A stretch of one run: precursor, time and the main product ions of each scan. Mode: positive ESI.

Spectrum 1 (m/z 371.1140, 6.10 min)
strong (>30%): 105.0325 163.0739 371.1134
medium (5-30%): 105.0690 106.0345 107.0387 112.9663 147.1105 159.0935 164.0777 164.9966 180.9837 194.9758 209.0220 220.0017 228.9926 248.0787 264.2705 270.0026 283.2690 284.2629 310.0955 311.0871 319.0574 342.0337 353.2671 354.2643 356.0361 356.2837 357.0234 368.1467 369.1200 369.2871

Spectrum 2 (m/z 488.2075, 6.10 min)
strong (>30%): 317.1309
medium (5-30%): 105.0306 163.0734 177.0885 226.0850 257.0685 259.0829 275.0797 293.0878 317.6826 318.1343 338.0433 385.1143 457.1743 458.1801
weak (<5%): 106.0355 185.0070 201.1070 239.9689 273.1685 274.1720 281.0992 361.0885 377.1978 454.3745

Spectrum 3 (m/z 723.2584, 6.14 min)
strong (>30%): 381.1085
medium (5-30%): 382.1125 383.1090
weak (<5%): 105.0313

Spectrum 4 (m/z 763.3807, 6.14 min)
strong (>30%): 421.2321 422.2318
medium (5-30%): 105.0338 106.0311 107.0840 121.0667 125.0919 146.9814 163.0724 164.9875 177.0575 196.1213 197.0117 221.0561 251.1886 253.0512 260.0014 321.1394 337.1392 349.2451 365.1345 366.1392 400.2616 405.2651 418.2064 420.0706 423.2343 426.0942 427.1105 435.0829 436.0902 437.0838 440.2537 760.2310 761.2138 761.4304

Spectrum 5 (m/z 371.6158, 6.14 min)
strong (>30%): 105.0321 163.0749 370.1143
medium (5-30%): 105.0059 106.0346 137.1302 164.0771 164.1051 176.9887 191.0087 201.9864 252.0228 253.0115 255.0095 293.0320 309.0896 310.0956 311.0514 313.0601 356.2914 369.1027
weak (<5%): 138.9370 164.9978 171.1058 180.9956 241.1788 255.0317 289.1104 311.0853 314.0609 343.1456 344.1845 367.0251 369.1443

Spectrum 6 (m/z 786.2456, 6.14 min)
strong (>30%): 444.0953 445.1005 462.1043
medium (5-30%): 100.0460 105.0319 113.0594 133.0599 155.1043 163.0742 180.0073 183.1244 197.0067 208.1186 215.0204 223.1428 224.1656 277.1780 289.9867 293.2021 299.0726 322.0611 362.1244 364.1171 367.1775 423.3081 427.2072 443.0881 446.1008 463.1105 464.1054 487.9513 488.1665 635.3294 771.4410 784.4828 786.2407

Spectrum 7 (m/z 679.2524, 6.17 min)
strong (>30%): 337.1031 365.1355
medium (5-30%): 338.1080 366.1376
weak (<5%): 367.1406 677.4266

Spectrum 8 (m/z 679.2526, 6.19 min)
strong (>30%): 337.1029 365.1344
medium (5-30%): 338.1032 366.1380
weak (<5%): 107.0900 132.0618 227.1280 243.0905 248.1507 365.1801 367.1393 455.3142 677.3444 677.4304

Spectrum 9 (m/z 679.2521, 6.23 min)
strong (>30%): 337.1030 365.1342
medium (5-30%): 338.1061 366.1375
weak (<5%): 367.1424

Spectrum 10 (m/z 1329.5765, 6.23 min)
strong (>30%): 969.4805 1149.5032 1209.5317 1210.5442 1269.5565 1270.5676 1329.5804
medium (5-30%): 121.1017 122.1058 147.1082 193.1147 241.0861 274.1598 286.1633 303.2161 365.1382 490.2859 527.3071 531.3524 587.3397 649.3470 850.4169 911.9958 969.4317 1006.2532 1029.4751 1030.4794 1089.4637 1089.4800 1090.4973 1132.1820 1150.5293 1211.5273 1244.3336 1299.5592 1325.6224

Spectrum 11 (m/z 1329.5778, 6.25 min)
strong (>30%): 1329.5736
medium (5-30%): 119.0863 141.0635 155.0867 184.1131 185.1261 190.1287 191.0756 193.1175 200.1539 207.1159 213.1216 218.1171 220.1178 243.1295 244.1271 245.1377 279.1375 281.1596 283.1699 288.1848 293.1914 490.1935 589.1880 771.3578 850.4194 909.4274 910.4322 969.4302 1091.5000 1149.4901 1150.4935 1209.5326 1210.5487 1269.5563 1270.5596

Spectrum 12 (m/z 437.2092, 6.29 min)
strong (>30%): 437.2069
medium (5-30%): 125.1340 183.1323 186.0034 195.0784 204.9769 222.9903 235.0611 253.0696 261.0405 265.0681 271.0833 272.0873 279.0547 280.0582 282.1682 297.0610 298.0664 307.1361 311.1009 315.0701 317.1227 389.0195 403.3298 409.0799 409.6691 410.1864 417.3079 435.2784
weak (<5%): 215.1376 223.9927 243.1897 283.0774 293.0414 316.1426 427.2067

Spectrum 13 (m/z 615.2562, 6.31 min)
strong (>30%): 337.1044
medium (5-30%): 177.0876 338.1042 595.3992 596.3987 613.4109
weak (<5%): 107.0860 133.0850 143.1087 145.0608 180.0941 184.0779 187.1116 191.1775 197.1332 219.1051 223.1159 227.1314 238.1348 248.1288 261.2218 285.1858 301.1383 323.1703 339.1108 363.1994 377.1899 380.8882 407.3069 509.3218 525.9127 577.3900 578.4067 594.3629 612.4675 613.3525

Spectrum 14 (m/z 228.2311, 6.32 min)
strong (>30%): 228.2307
medium (5-30%): 91.0582 99.0819 105.0313 105.9308 106.0393 109.0986 113.9638 115.0552 116.1133 123.0435 141.0990 145.9218 149.0970 150.0648 153.0898 154.1004 157.0737 163.9365 164.9926 167.0728 186.9516 187.0979 193.1507 194.1051 196.1324 199.0220 202.0175 204.9600

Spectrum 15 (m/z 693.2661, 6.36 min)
strong (>30%): 337.1014 379.1515
medium (5-30%): 99.0444 157.1235 166.0925 198.0974 205.1178 237.0408 251.1602 295.2033 307.1651 323.1346 337.7124 344.2102 349.1930 353.2430 364.2156 365.1385 366.1318 379.2410 380.1597 381.2181 403.2941 428.2637 459.2512 479.2506 481.2679 505.2828 561.3448 655.3033 659.4373 672.4999 675.4349 690.4275 691.4320 691.4829

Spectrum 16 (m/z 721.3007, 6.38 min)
strong (>30%): 365.1333 379.1500
medium (5-30%): 105.0303 112.0406 119.0485 133.1034 135.0764 159.1562 163.0740 177.0889 201.1105 267.1418 286.0255 328.3231 330.2046 366.1345 366.1875 373.2213 377.1958 380.1531 383.7377 397.2205 405.2289 409.1950 417.8729 419.2885 467.9367 486.3144 577.2960 613.3429 657.4088 705.4264 705.4829 717.4410 719.4271 719.7985

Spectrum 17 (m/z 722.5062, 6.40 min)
strong (>30%): 365.1322 379.1482 380.1504 705.4695 722.5031
medium (5-30%): 133.0852 161.1091 177.1021 225.1130 265.1620 274.1805 291.2303 320.1892 337.1064 353.2094 365.4497 366.1357 371.2075 381.1525 389.1977 409.2208 448.2529 463.2092 463.2434 482.3283 486.2836 514.2919 554.2891 577.3024 596.3567 605.0399 674.7186 705.4212 706.4861 719.4622 720.4305

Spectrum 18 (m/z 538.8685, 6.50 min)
strong (>30%): 536.3884 536.8906 538.8679
medium (5-30%): 113.0594 124.0756 131.0881 141.0848 143.1054 155.1016 171.1370 177.1148 199.9712 200.1202 221.1426 222.1490 245.1378 271.2649 293.1949 326.1940 380.2019 428.2564 433.7576 437.2898 491.3432 510.5208 519.5129 527.8746 528.3768 528.8800 529.3838 530.3495 535.8073 536.7926 537.2072 537.3345

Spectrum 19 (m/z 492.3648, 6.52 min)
strong (>30%): 483.8441 484.3518 484.8492 486.3257 486.8255 490.3114 492.3618
medium (5-30%): 102.0646 109.0616 133.0862 149.0630 177.1098 221.1455 239.0500 277.0942 277.2209 341.1850 361.7234 364.7851 392.7380 395.2262 458.3655 472.3598 475.8272 487.3258 489.3652

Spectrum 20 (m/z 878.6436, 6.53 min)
strong (>30%): 878.6425
medium (5-30%): 223.1576 283.2576 861.6227
weak (<5%): 113.0551 150.0940 153.1172 163.1108 198.1283 199.1173 206.1071 219.1425 221.1321 247.1527 265.1698 267.1678 291.2135 295.1589 301.1735 319.1549 344.1439 360.0804 415.2719 492.6749 510.2781 530.3218 547.2438 585.7956 587.3798 599.2881 661.3840 667.5133 700.3031 719.3292 730.4953 862.6173

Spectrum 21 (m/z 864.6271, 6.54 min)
strong (>30%): 864.6221
medium (5-30%): 102.0605 212.1301 244.0246 254.2512 258.1398 277.0984 283.1779 284.2658 318.1825 379.1442 434.2297 447.3654 527.3271 566.1097 566.3463 799.1631 807.8137 847.5961 848.6015 849.5790 851.9276 860.5120 861.6094
weak (<5%): 99.1175 125.0986 195.1091 206.1442 237.0959 259.0894 271.2600 345.1404 524.3273 627.0328 718.3110 862.5835

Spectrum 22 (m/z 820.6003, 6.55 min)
strong (>30%): 820.6006
medium (5-30%): 133.0842 257.2448 803.5687 804.5765
weak (<5%): 101.0607 124.0777 132.0892 135.1110 141.0683 146.0875 167.1062 168.1075 175.0957 177.1082 183.2140 210.0849 221.1360 245.1470 254.1465 267.1829 271.2567 283.2578 309.1884 315.2861 428.1527 437.2010 476.2546 494.3311 606.1507 635.4000 663.2771 783.5034 804.6749 817.5906 818.5946

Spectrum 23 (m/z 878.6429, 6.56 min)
strong (>30%): 878.6392
medium (5-30%): 197.0104
weak (<5%): 95.0858 105.0324 110.0628 117.0944 124.0777 133.0851 149.1310 157.0911 161.1009 177.1103 227.1251 251.0468 251.2169 265.1600 277.1017 310.2041 315.2964 389.0370 428.9922 437.3008 453.7164 487.5822 519.6533 546.0817 617.3425 697.2758 729.2920 730.2480 795.5396 844.5101 861.6084 862.6183 874.4602 876.4930

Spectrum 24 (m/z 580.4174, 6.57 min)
strong (>30%): 580.4136
medium (5-30%): 102.0676 117.0901 133.0833 177.1088 221.1377 240.1178 243.1651 337.1019 361.1260 362.1303 543.3812 571.8986 572.4047 572.9032 574.8747 577.2928
weak (<5%): 135.0926 146.0827 190.1287 199.1201 261.1054 276.1594 383.7292 433.2608 438.8488 503.2426 567.2977 577.4097 578.4175

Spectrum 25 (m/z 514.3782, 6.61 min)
strong (>30%): 505.8611 514.3747
medium (5-30%): 89.0583 133.0846 177.1091 232.1229 271.2622 375.1961 406.2588 414.7565 417.2342 495.3842 506.3630 506.8660 507.3654 508.3398 508.8394 512.4094
weak (<5%): 258.9070 296.1982 309.9450 328.1898 331.1706 345.2483 372.1888 415.2731 464.8224 471.6686 495.4722 511.2296 511.3437 512.3282 512.3732

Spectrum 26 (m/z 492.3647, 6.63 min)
strong (>30%): 483.8481 484.3504 486.3276 492.3620
medium (5-30%): 133.0848 177.1107 271.2594 384.2399 392.7479 393.2442 393.7526 395.2282 396.2266 484.8517 485.3595 486.8266 487.3293 489.3692 490.3230
weak (<5%): 232.1232 238.1625 301.1460 345.2390 389.2628 395.7289

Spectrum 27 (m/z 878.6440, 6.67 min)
strong (>30%): 878.6405
medium (5-30%): 861.6104
weak (<5%): 107.0811 109.0785 117.0901 126.1034 128.0555 133.0837 138.0643 177.1112 234.0749 265.1795 271.2748 279.1176 300.0877 309.1720 316.3021 337.1060 359.3101 441.2678 485.2863 515.2845 536.9491 538.3044 602.4510 621.7601 629.8138 680.4114 760.3046 795.5418 822.3729 833.7004 836.2971 861.4827 862.6175 875.5135

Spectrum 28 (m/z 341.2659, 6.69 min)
strong (>30%): 105.0320 163.0739 341.2645
medium (5-30%): 164.0788
weak (<5%): 104.9977 106.0370 131.0789 134.0708 134.0869 145.0119 147.1154 149.1310 151.1163 156.2053 201.1819 205.1170 206.1984 276.1990 295.0702 299.0347 301.1356 302.9358 307.2558 327.0724 339.1084

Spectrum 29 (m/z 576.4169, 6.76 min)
strong (>30%): 576.4150
medium (5-30%): 337.1042 365.1372
weak (<5%): 89.0602 106.0721 115.0745 133.0862 144.0760 177.1289 199.1202 221.1397 255.2286 261.1093 270.1366 283.1898 338.1092 342.2656 349.2154 355.2077 359.9447 366.1410 367.2080 371.2000 373.2337 395.2577 423.4595 444.2675 464.2884 472.2821 475.3374 481.2856 533.3251 556.4478 573.4763 574.1230 574.4584

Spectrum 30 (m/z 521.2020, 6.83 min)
strong (>30%): 105.0284 106.0365 117.0633 147.0480 177.0924 178.0975 179.0973 189.0775 191.0785 203.1013 203.1721 227.1258 235.1164 239.1516 245.1472 251.1477 253.1366 261.1803 267.2330 282.2989 307.2873 313.1667 317.8813 319.1906 321.1746 347.1761 355.2003 379.2451 418.1536 424.2127 429.2149 465.3461 483.2769 488.3423 504.8497 519.3322

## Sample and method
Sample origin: Homo sapiens
Instrument: maXis
Run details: material: skin swab
Data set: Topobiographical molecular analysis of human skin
